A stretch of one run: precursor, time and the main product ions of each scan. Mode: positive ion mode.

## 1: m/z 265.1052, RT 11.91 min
181.0530 100
207.1351 98
171.9079 76
56.9653 52
188.9330 49
231.8955 48
205.0731 47
214.8821 43
144.9803 37
200.8801 31
187.0308 31
84.9563 30
162.8273 29
200.9578 28

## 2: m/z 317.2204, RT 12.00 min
317.2220 100
311.2198 5
311.0818 4
284.9266 3
310.9152 2
310.8841 2
284.8707 2
274.8596 2
304.3781 1
298.9057 1
311.7775 1

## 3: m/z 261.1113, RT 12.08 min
261.1096 100
210.1620 57
209.1679 54
242.9389 48
186.0446 38
84.9562 34
242.9001 34
196.9147 31
211.1545 30
221.8768 29
122.9475 27
232.9391 25
196.9669 22
229.0931 17

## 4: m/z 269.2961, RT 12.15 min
269.2970 100
84.9594 33
218.9368 17
55.0524 16
205.0138 14
113.0617 11
204.8878 11
101.0623 10
190.9398 10
224.9158 9
165.0626 9
150.8716 8
193.9465 8
214.9334 8

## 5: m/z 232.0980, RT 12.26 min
84.9594 100
107.0704 47
142.9784 33
199.9292 31
199.9453 25
151.9614 23
213.9106 22
61.0111 20
186.0277 19
182.0697 18
81.9495 13
126.9713 8
134.9403 8
214.9128 6

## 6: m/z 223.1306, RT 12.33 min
177.9041 100
173.0417 91
137.8845 72
160.9750 70
141.0677 29
191.0057 29
84.9600 27
86.9573 24
170.9884 22
129.0518 22
113.0554 19
149.0189 16
130.9584 15
164.9364 13

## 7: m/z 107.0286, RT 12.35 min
107.0287 100
74.9310 50
75.0009 14
77.0170 10
74.9660 7
97.9591 5
105.0708 3
91.9475 2

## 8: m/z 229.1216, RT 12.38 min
55.0537 100
113.0698 55
145.0339 51
55.9329 41
189.0440 29
84.9593 28
146.9585 21
164.9008 21
151.9071 13
180.9923 12
55.0836 5
189.0847 4

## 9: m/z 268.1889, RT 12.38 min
236.1620 100
268.1866 25
218.9306 15
206.9517 7
189.9446 7
250.1770 7
161.0980 6
158.9247 4
109.0566 3
136.0624 3

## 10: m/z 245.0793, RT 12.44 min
226.9075 100
177.0908 56
224.1616 34
214.9681 32
61.0397 32
206.9971 30
84.9584 30
112.9862 30
195.9248 24
62.9810 23
224.9191 23
199.0421 19
213.0268 12
180.8662 9

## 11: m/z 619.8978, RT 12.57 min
596.3929 100
596.8958 77
597.3939 27
585.9009 14
585.4020 14
554.8695 3
587.8919 3
81.0351 3
136.0890 2
596.5502 2

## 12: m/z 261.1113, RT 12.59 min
261.1140 100
217.0536 50
117.0027 21
84.9598 20
214.9382 9
196.9541 5

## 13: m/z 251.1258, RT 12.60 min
251.1255 100
219.0870 6
219.9300 3
197.0670 3
232.9471 2
219.8210 1
233.1881 1
218.9357 1
184.8700 1

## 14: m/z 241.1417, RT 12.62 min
209.1134 100
241.1421 88
127.0761 75
191.0449 74
146.9573 66
209.0600 54
149.0162 41
138.1770 27
164.9431 16
88.9851 16
168.0708 5

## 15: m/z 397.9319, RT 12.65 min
397.9285 100
348.2483 49
337.1810 34
355.3590 34
228.9780 33
80.0482 32
395.2108 30
239.0736 28
267.2020 26
352.0696 25
189.0432 24
241.0649 21
333.1517 19
361.1831 18

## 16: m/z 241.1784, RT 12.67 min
241.1772 100
209.0566 13
84.0786 13
209.1149 9
69.0711 9
121.0593 8
190.9393 8
176.9650 6
97.0980 5
208.9485 5
84.9593 4
98.9726 4
204.9010 3
209.0840 2

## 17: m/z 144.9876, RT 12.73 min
84.9602 100
144.9872 75
109.1005 11
98.9879 11
113.0263 8
134.9621 5
68.9813 4
127.1088 3
126.9998 3
116.9563 2
130.9676 2

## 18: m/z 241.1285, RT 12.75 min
241.1260 100
222.9509 50
152.1405 42
195.0709 26
84.9592 23
208.9710 23
209.1057 13

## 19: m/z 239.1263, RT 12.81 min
57.0702 100
163.0744 83
174.9532 68
84.9590 48
125.0565 46
206.9392 46
209.0843 34
105.0330 34
59.0463 22
71.0476 18
221.9771 17
144.9241 14
192.9414 11
132.8862 5

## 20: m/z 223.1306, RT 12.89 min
149.0228 100
160.9666 48
204.9780 48
186.9718 42
190.9467 42
186.9469 40
81.9603 38
117.0291 29
166.9481 23
177.0506 22
84.0794 22
71.0466 22
152.9059 22
144.9675 20

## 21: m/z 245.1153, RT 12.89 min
226.9106 100
185.0978 59
84.9588 35
161.0766 33
181.0514 27
229.0721 27
194.9207 26
213.0247 23
195.1877 18
188.9175 11
209.0471 5
227.0511 5
190.9402 5
229.0142 4

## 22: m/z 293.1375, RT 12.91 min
293.1387 100
218.1282 43
242.9351 27
243.0737 23
261.0807 21
83.0500 20
257.1222 16
84.9594 16
257.0833 13
245.1016 13
210.8806 13
203.0034 12
261.1068 12
183.1136 11

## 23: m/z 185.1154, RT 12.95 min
120.9529 100
152.9791 65
166.9986 58
136.9832 53
88.9532 46
135.0224 43
152.9026 39
105.0108 34
83.0880 32
121.0024 30
185.1171 30
169.0148 24
134.9412 23
122.9677 22

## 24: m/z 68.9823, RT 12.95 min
68.9961 100
69.0131 14
69.0341 5

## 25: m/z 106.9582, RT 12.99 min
74.9314 100
106.9593 39
77.0166 38
84.9600 16
89.0584 13
59.0072 12
75.0011 9
97.9560 8
62.9783 5
89.0171 3
93.0135 2

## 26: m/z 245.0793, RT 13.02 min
245.0804 100
213.0259 20
212.9052 16
209.0850 11
227.1392 9
226.9989 6
208.9884 6
194.9318 6
185.1563 6
227.0411 5
217.8604 4
213.2417 4
173.1178 3
179.9559 2

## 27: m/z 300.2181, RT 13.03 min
161.9234 100
195.0674 59
248.9098 58
222.9400 56
265.1867 48
137.1303 46
251.9273 37
256.1306 32
250.9075 30
139.0054 27
183.9534 27
281.9854 23
272.9322 21
236.9496 20

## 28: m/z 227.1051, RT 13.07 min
84.9598 100
227.1044 93
183.1374 51
148.9574 39
195.9368 39
176.9536 32
188.9462 27
194.9362 25
197.0226 23
93.0686 17
85.8970 3

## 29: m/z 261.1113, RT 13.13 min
196.9307 100
243.1061 98
142.9989 81
118.9698 74
88.0737 66
207.8841 53
99.0116 50
171.9990 45
210.9277 42
100.9918 40
241.9167 37
68.9811 31
227.1072 29
130.9400 28

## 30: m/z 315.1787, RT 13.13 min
315.1773 100
158.1529 50
236.8498 21
227.1170 15
283.0815 14
251.9390 13
237.0820 13
264.8636 13
235.9670 13
173.0780 12
99.0806 11
264.9268 11
250.9571 11
283.1188 11

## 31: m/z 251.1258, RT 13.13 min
214.9439 100
179.1044 46
84.9604 43
192.9382 30
204.9929 27
163.1130 26
233.0936 25
186.1399 22
142.9815 21
200.9622 15
218.9568 10
207.9514 8
251.1278 8
188.9438 7

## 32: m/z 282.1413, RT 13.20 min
250.1786 100
264.1284 42
264.1971 18
216.1079 18
242.0602 14
231.9588 13
203.8814 12
126.0977 12
79.9799 9
250.8909 8
227.9834 7
264.9275 3
134.1665 3
189.1708 2

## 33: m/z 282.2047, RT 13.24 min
250.1791 100
282.2050 23
264.1273 11
84.9597 5
238.1496 4
228.9086 3
265.1126 3
236.1304 3
265.1309 3
228.0316 3
214.9467 3
264.1914 3
252.2818 2

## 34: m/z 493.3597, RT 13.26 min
266.1725 100
250.1790 59
398.8955 4
58.9578 3
317.1697 3
318.9126 3
168.1051 3
251.1803 3
435.1952 2
239.1648 2
321.0965 2
179.1002 2
289.1447 2
248.1524 2

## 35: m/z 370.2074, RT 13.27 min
57.0691 100
310.1667 87
85.1017 74
230.9620 62
130.1599 56
250.1741 49
248.1018 48
247.1024 45
287.9375 43
317.1992 41
211.1647 35
298.1068 34
305.9149 28
275.0557 28

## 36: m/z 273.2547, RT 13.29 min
273.2544 100
228.1970 57
242.0473 9
241.0768 6
238.9848 5
242.1077 4
245.9292 4
240.9751 4
240.9116 3
142.0267 3
270.1492 2
252.9597 1
241.0450 1

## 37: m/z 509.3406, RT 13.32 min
282.2055 100
282.1385 88
250.1780 64
266.1758 12
445.7984 10
463.2556 9
254.1106 7
217.0840 7
413.8484 6
89.0585 6
95.0442 6
280.8894 6
58.9608 5
442.2320 4

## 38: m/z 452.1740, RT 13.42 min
452.1717 100
420.3580 5
434.1610 4
419.8783 3
434.0794 3
437.4751 2
435.8695 2
435.9713 2
312.0898 2
311.0844 1
434.8011 1
379.2707 1
333.4008 1
374.1377 1

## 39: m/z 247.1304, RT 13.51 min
247.1300 100
214.9186 56
215.0767 11
216.0582 9
229.0569 8
215.0930 6
229.0102 6
187.0369 5
189.0537 3
212.0751 3
214.9687 2
214.9841 2
190.0554 2
234.2236 1

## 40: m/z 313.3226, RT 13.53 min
313.3238 100
130.1579 39
158.1896 27
85.1005 15
149.0263 15
153.0254 13
250.9108 12
203.0345 11
119.0826 11
133.1007 10
121.0902 10
213.9564 9
277.2118 9
282.0550 9

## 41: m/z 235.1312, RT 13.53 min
235.1309 100
67.0528 54
84.9602 49
170.9352 43
93.0708 39
161.1311 32
216.8532 28
202.9842 28
216.9307 25
161.0608 23
88.9817 21
80.9484 19
171.0124 18
136.9339 14

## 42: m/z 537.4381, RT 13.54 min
537.4385 100
519.4304 27
100.1128 10
209.1660 9
278.1433 6
69.0685 5
135.0794 5
337.8713 4
333.1688 4
478.3131 4
473.0157 4
210.1462 4
431.2790 4
249.0446 4

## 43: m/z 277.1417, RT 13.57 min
277.1412 100
244.9188 6
258.9536 5
261.1347 3
87.9843 3
265.8895 2
246.0921 1
269.1452 1
233.1558 1
246.0158 1
244.9490 1

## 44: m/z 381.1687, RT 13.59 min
381.1690 100
195.0983 15
333.0453 14
224.0511 12
263.0932 12
348.9881 11
363.1430 10
251.0351 9
139.1475 9
326.8893 9
298.1386 8
209.1169 8
192.9570 7
210.9664 7

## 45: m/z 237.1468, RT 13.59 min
83.0172 100
142.9851 89
237.1456 83
190.9422 76
172.9677 64
221.0507 53
177.1295 49
192.9377 41
95.0877 39
204.9488 37
57.0677 31
84.9595 30
163.0410 30
160.9757 26

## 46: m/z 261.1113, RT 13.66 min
261.1102 100
243.0872 5
228.9871 4
243.0307 3
228.9423 3
244.9120 3
228.8742 3
227.0391 2
196.8518 2
229.0091 2
242.9783 1

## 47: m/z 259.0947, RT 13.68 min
84.9585 100
208.9243 96
147.0832 61
197.0291 53
118.9889 52
181.0570 51
209.1045 36
195.0646 31
194.8528 30
198.0275 26
79.0537 26
183.0880 25
227.9474 24
209.1322 24

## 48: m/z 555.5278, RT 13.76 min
282.2613 100
555.5278 80
256.2628 14
281.2635 9
266.9094 3
80.9467 2
269.1315 2

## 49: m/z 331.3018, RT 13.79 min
331.2998 100
299.9961 8
156.1112 5
298.9374 5
299.0280 4
299.0719 3
283.9769 3
284.8450 2
169.1584 2
313.1160 2
281.8978 2
299.0000 1
252.9953 1
270.9151 1

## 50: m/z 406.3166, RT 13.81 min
344.2969 100
256.2629 67
300.2878 49
388.3056 33
282.2609 21
283.2620 17
326.2896 14
362.3246 12
212.2366 11
257.2643 10
370.2930 10
158.0956 10
300.1679 9
109.1002 8

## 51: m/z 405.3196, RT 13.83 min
390.2115 100
245.0789 88
388.7686 76
389.9695 75
389.0202 69
387.2665 64
358.9821 58
343.2999 54
341.8639 40
369.2806 36
341.2690 29
345.1462 27
276.7721 19
300.2709 18

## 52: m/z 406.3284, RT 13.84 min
300.2917 100
256.2645 71
344.2968 52
388.3204 49
326.2868 19
385.1497 12
306.9644 12
282.2581 12
57.0675 11
233.1154 11
318.3026 9
237.0785 8
84.0787 8
375.1950 7

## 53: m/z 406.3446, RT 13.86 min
300.2901 100
344.3081 27
256.2633 11
176.0739 11
338.9520 10
388.3221 10
73.0294 10
301.2888 10
326.2875 8
234.1206 7
215.1620 6
58.0644 6
370.2903 6
190.0966 5

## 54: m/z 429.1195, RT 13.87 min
429.1183 100
385.0931 64
341.0644 26
165.0902 10
249.0463 9
275.0822 8
113.0932 7
396.2351 7
193.0528 7
149.0226 7
116.0955 5
71.0848 5
90.9784 5
115.0374 5

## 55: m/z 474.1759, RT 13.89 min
393.0179 100
105.0688 49
180.1368 28
363.0092 22
397.4402 21
355.3639 18
406.9372 18
422.9132 18
346.9723 17
294.9238 16
74.0622 14
394.9570 14
241.1026 13
433.0408 13

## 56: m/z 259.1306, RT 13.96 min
84.9588 100
167.0196 37
137.1059 33
56.9661 32
197.0296 30
194.9365 27
213.0414 22
70.9781 21
203.1036 19
187.0413 18
88.9546 18
154.9965 15
259.1336 13
171.0095 13

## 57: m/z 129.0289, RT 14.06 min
97.0046 100
56.9422 24
76.9971 17
98.9942 11
83.0087 8
100.9326 8
109.0243 5
65.9808 4
85.0108 4
107.0104 3

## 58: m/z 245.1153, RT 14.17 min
180.8850 100
209.0243 98
181.0964 75
171.1001 68
198.9108 56
164.9779 52
65.0390 48
192.9323 41
182.8903 41
77.0369 40
197.0225 37
183.0130 37
194.9359 36
82.0633 33

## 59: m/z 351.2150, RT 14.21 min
351.2155 100
333.2048 27
235.0439 10
90.9735 9
107.0471 9
203.1031 8
267.9099 8
270.0036 7
97.0297 7
287.0055 6
105.0682 6
291.0226 6
91.0521 5
249.1505 5

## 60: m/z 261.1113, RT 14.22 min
261.1093 100
172.0825 41
225.0096 36
228.1505 35
138.9239 31
214.9442 27
148.0844 23
164.9292 23
156.8881 20
117.0664 19
155.1009 17
198.9145 14
154.8962 13
228.9774 11

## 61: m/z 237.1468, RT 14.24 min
136.9883 100
171.8984 90
218.9388 83
205.0599 75
160.9934 66
149.0203 64
190.9402 56
69.0721 55
176.8933 53
233.0847 51
192.9427 47
55.0183 38
191.1358 32
193.0487 31

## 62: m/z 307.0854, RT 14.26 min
160.9905 100
251.0222 43
205.0180 16
84.9576 8
197.0253 6
238.8935 5
256.9284 5
160.9012 4
249.1827 4
101.0939 3
275.9203 3
288.8662 3
179.0525 3
185.0734 3

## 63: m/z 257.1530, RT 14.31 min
193.1555 100
135.0792 99
181.9850 83
236.9404 78
83.0229 66
207.0243 55
211.1236 53
209.0211 53
123.1137 49
189.0493 46
83.0837 45
164.9756 43
75.0415 42
206.9261 42

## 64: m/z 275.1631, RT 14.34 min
275.1667 100
79.0548 83
82.0729 60
199.0602 59
257.1889 58
113.0595 49
224.9730 47
169.0469 35
84.9576 35
257.2634 34
192.9403 33
210.9565 33
228.9594 31
178.9258 31

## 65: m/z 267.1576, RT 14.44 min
202.9953 100
98.9860 92
119.0841 91
249.1351 75
221.0445 75
109.1013 58
267.1553 40
261.0768 36
235.1245 36
88.9520 34
122.9863 25
118.9819 22
235.0966 17
88.9612 17

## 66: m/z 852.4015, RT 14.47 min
438.1978 100
437.1929 92
439.1996 11
438.2874 7
265.1022 3
613.3392 2

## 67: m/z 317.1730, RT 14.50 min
317.1749 100
285.1476 56
83.0836 22
234.9320 17
123.1175 17
240.8784 15
220.9461 15
81.0687 14
267.1262 14
101.1136 11
254.9424 11
214.9144 10
221.1431 10
154.9597 10

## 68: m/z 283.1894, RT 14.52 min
251.1599 100
158.9121 63
232.9898 59
183.0706 52
87.9798 52
218.9722 49
69.0677 30
204.9070 28
232.9082 24
231.1195 22
119.0854 22
246.9925 14
265.1744 8
233.0202 5

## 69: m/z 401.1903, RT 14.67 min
221.1737 100
81.0185 90
285.1372 39
401.1887 34
94.0281 26
236.1618 21
122.0572 19
204.0131 16
188.0168 14
178.1183 13
95.0338 9
305.9647 9
133.1027 8
151.0942 8

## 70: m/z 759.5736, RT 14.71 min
759.5736 100
755.7710 4
243.1515 3
754.7990 3
184.0732 3
185.0782 2
540.2379 1
727.2785 1
337.1615 1
737.3625 1
726.9785 1
199.0702 1
334.1561 1
391.3651 1

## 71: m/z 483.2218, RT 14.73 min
393.2255 100
483.2220 95
57.0696 28
303.2298 19
436.7978 10
441.9470 10
277.2145 9
452.9203 9
89.0591 8
319.2221 8
307.0898 8
126.0656 8
427.4370 7
345.1919 7

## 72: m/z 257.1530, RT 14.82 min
135.0814 100
240.0996 40
70.0736 35
155.0281 34
83.0844 31
57.0677 28
86.0679 28
108.0873 13
122.1012 13
68.0606 12
82.0742 11
69.0691 11
123.1173 10
224.9319 10

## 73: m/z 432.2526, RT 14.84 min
331.1317 100
98.9843 61
387.1918 36
119.0844 11
396.3636 9
373.1999 7
365.1378 6
135.0777 6
192.0927 5
414.3733 5
319.2215 4
151.0367 4
268.0190 3
366.9335 3

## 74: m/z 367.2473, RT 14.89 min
367.2462 100
335.2131 12
319.0329 10
273.1244 10
287.0034 8
57.0691 6
304.9984 6
121.0995 5
303.0339 5
71.0865 5
229.0868 4
267.0899 4
136.9299 4
303.1010 3

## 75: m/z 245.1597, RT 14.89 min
181.1074 100
136.1194 43
69.0714 26
67.0527 24
57.0679 24
152.1540 22
183.0163 21
137.1186 18
153.0033 17
83.0489 17
153.1256 16
55.0542 16
154.1286 15
158.9714 12

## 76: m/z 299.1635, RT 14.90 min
299.1635 100
147.1154 23
83.0489 22
57.0332 21
262.9276 20
281.0485 19
141.0940 18
281.1557 18
123.1182 16
141.1292 16
267.1355 15
235.1727 15
267.1133 14
90.9794 14

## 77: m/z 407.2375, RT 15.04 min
57.0695 100
335.1700 78
254.9434 55
387.1172 43
328.9838 41
133.0869 39
288.8560 37
185.0717 36
389.2231 31
309.1582 29
111.0802 28
389.1842 27
251.0404 27
221.1032 26

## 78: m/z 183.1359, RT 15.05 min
109.0645 100
57.0679 83
144.9376 56
132.9819 50
150.9647 50
109.0969 49
118.9198 48
120.1241 36
103.0156 35
123.0447 26
125.0125 25
150.9496 20
150.9124 14
64.9711 12

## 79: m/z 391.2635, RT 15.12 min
391.2605 100
149.0225 73
279.2171 18
303.2163 17
71.0868 15
111.0696 13
305.2126 12
133.0869 11
156.1105 11
327.1653 5
304.2205 4
388.9333 3
67.0548 2
243.0000 2

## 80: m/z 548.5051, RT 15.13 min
149.0595 100
107.0488 96
167.0702 50
419.3521 22
203.1050 13
71.0876 13
499.0253 12
87.9815 9
354.8582 9
121.0640 9
135.0632 9
517.1288 7
57.0710 7
497.5932 6

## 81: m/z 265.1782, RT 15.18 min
201.0863 100
265.1794 100
200.9383 52
149.0228 51
233.0177 49
189.0234 48
178.9983 38
57.0703 38
187.0240 35
110.9721 33
144.9787 33
127.1143 31
243.8483 31
232.8929 30

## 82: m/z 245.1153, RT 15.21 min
57.0686 100
245.1120 89
205.0638 87
83.0847 78
130.1557 64
183.0120 52
66.9965 50
148.1211 46
180.9593 39
147.1139 34
91.0519 31
198.9861 23
189.0370 14
147.1273 13

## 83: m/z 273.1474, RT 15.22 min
57.0710 100
214.0978 66
104.0697 57
113.0593 56
85.1009 52
185.0386 38
211.9767 37
118.0669 33
58.0643 33
226.8997 27
84.9588 17
86.1034 15
205.0783 15
192.9707 14

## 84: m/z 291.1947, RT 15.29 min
291.1987 100
249.1844 73
259.0999 56
259.1632 29
150.0611 28
88.0728 22
156.9801 21
123.1161 19
193.0854 18
239.2386 18
122.0785 16
59.0143 16
233.1564 15
259.0308 15

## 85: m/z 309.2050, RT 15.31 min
309.2046 100
291.1930 19
139.0372 12
259.9490 5
231.9686 5
62.0610 4
233.9526 4
263.9058 4
249.1216 3
245.2697 2
247.2328 1

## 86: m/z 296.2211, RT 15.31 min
167.0726 100
107.0476 79
60.0814 59
296.2219 56
231.9754 44
250.1210 25
248.9922 24
107.0886 22
246.8965 19
149.0576 18
265.0610 14
80.1034 14
190.1194 13
249.9227 11

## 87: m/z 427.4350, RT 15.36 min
427.4333 100
395.4097 13
339.3425 9
411.2162 6
409.0704 4
394.9241 3
396.0203 3
378.9969 2
359.9521 2
395.1537 2
125.1332 2
394.9698 2
410.2461 2
409.3588 2

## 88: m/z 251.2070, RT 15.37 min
200.9277 100
142.9792 90
90.9788 90
95.0846 80
233.9519 76
59.0468 74
109.0633 72
181.1191 58
160.9177 48
175.1492 45
233.1843 43
206.9338 36
177.1104 32
127.1127 24

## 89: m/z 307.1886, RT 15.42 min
307.1870 100
238.9215 13
256.9298 12
95.0868 11
86.9537 10
101.0606 9
289.1795 8
80.9486 8
255.9306 7
287.1084 6
86.0970 6
203.1434 6
133.0620 6
289.1437 6

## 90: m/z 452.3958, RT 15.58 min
89.0592 100
239.1497 80
133.0845 52
195.1228 30
177.1103 16
330.0040 11
119.0845 11
93.0661 10
425.1487 10
151.0961 7
351.1285 6
292.9026 6
392.0420 6
71.0869 6

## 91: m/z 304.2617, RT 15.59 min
304.2583 100
97.1020 59
89.0607 36
154.0756 31
98.9904 31
185.0677 29
279.1222 25
147.0824 19
136.0627 18
111.1176 18
254.8661 17
121.0689 13
96.0184 10
256.9934 9

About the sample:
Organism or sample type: Mus musculus
Acquired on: 6545 Q-TOF LC/MS
Health: healthy
Treatment: no ARDS, untreated
Material: bronchoalveolar lavage fluid
Latitude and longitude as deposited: 40.00 N, 83.02 W
Extract: chloroform-methanol-water (1:3:1)
Project: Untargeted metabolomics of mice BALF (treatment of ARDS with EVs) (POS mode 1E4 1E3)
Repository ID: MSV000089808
